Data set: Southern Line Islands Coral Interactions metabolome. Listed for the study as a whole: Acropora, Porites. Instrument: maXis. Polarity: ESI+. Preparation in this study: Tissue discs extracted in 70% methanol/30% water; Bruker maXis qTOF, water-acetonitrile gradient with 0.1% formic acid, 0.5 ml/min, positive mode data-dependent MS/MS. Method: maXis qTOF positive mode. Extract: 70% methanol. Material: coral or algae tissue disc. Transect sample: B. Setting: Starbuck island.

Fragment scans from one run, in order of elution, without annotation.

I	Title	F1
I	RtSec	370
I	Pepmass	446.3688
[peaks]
  163.113 ... 148
  183.983 ... 142
  187.161 ... 170
  236.147 ... 1000
  237.145 ... 136
  237.163 ... 145
  245.126 ... 134
  269.917 ... 151
  319.258 ... 156
  428.335 ... 412
$$$$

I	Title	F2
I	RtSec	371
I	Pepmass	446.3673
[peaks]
  131.007 ... 111
  159.004 ... 121
  173.087 ... 113
  225.167 ... 111
  236.148 ... 1000
  237.151 ... 172
  285.241 ... 129
  341.291 ... 117
  420.840 ... 125
  428.328 ... 248
$$$$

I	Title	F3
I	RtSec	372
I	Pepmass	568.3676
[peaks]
  99.103 ... 114
  124.995 ... 136
  173.082 ... 88
  184.072 ... 1000
  289.154 ... 171
  317.108 ... 92
  435.897 ... 105
  481.237 ... 88
  559.404 ... 94
  566.400 ... 96
$$$$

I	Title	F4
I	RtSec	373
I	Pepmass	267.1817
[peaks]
  94.947 ... 212
  98.984 ... 1000
  119.090 ... 207
  133.065 ... 197
  149.020 ... 241
  153.124 ... 232
  158.202 ... 310
  192.960 ... 227
  197.006 ... 197
  207.028 ... 222
$$$$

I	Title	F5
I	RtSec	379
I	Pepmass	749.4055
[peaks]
  133.985 ... 882
  214.130 ... 824
  337.068 ... 843
  403.270 ... 902
  432.255 ... 863
  477.214 ... 922
  533.865 ... 1000
  570.053 ... 843
  575.178 ... 843
  731.289 ... 980
$$$$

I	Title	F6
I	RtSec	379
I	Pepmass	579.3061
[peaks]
  133.102 ... 465
  212.041 ... 456
  248.996 ... 667
  257.108 ... 509
  353.264 ... 1000
  354.269 ... 509
  379.055 ... 474
  463.004 ... 447
  509.177 ... 447
  577.360 ... 474
$$$$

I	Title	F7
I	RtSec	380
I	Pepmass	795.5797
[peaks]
  125.097 ... 891
  135.019 ... 979
  184.078 ... 826
  427.271 ... 1000
  460.933 ... 979
  502.726 ... 848
  534.321 ... 891
  586.239 ... 891
  604.068 ... 1000
  679.265 ... 891
$$$$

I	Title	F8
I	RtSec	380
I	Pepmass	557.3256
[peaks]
  104.106 ... 579
  123.115 ... 287
  132.101 ... 1000
  184.071 ... 354
  239.234 ... 489
  257.239 ... 326
  313.272 ... 960
  314.281 ... 483
  385.277 ... 449
  492.249 ... 287
$$$$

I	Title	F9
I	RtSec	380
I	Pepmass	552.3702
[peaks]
  150.063 ... 167
  168.078 ... 1000
  184.067 ... 184
  231.126 ... 161
  289.153 ... 233
  292.745 ... 147
  326.368 ... 144
  329.233 ... 156
  356.316 ... 153
  445.670 ... 164
$$$$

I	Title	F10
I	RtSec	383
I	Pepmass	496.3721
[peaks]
  121.098 ... 117
  128.865 ... 113
  144.106 ... 120
  166.079 ... 111
  179.109 ... 107
  184.074 ... 1000
  194.086 ... 105
  236.143 ... 277
  275.025 ... 115
  440.237 ... 109
$$$$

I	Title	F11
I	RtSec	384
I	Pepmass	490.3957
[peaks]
  104.106 ... 738
  132.097 ... 536
  184.076 ... 375
  255.175 ... 339
  296.870 ... 333
  308.959 ... 345
  311.961 ... 315
  329.265 ... 321
  487.292 ... 1000
  488.282 ... 375
$$$$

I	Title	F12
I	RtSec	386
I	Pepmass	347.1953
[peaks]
  150.051 ... 267
  191.031 ... 294
  201.009 ... 262
  208.106 ... 342
  263.117 ... 273
  289.124 ... 273
  303.256 ... 374
  305.212 ... 278
  331.259 ... 1000
  332.263 ... 519
$$$$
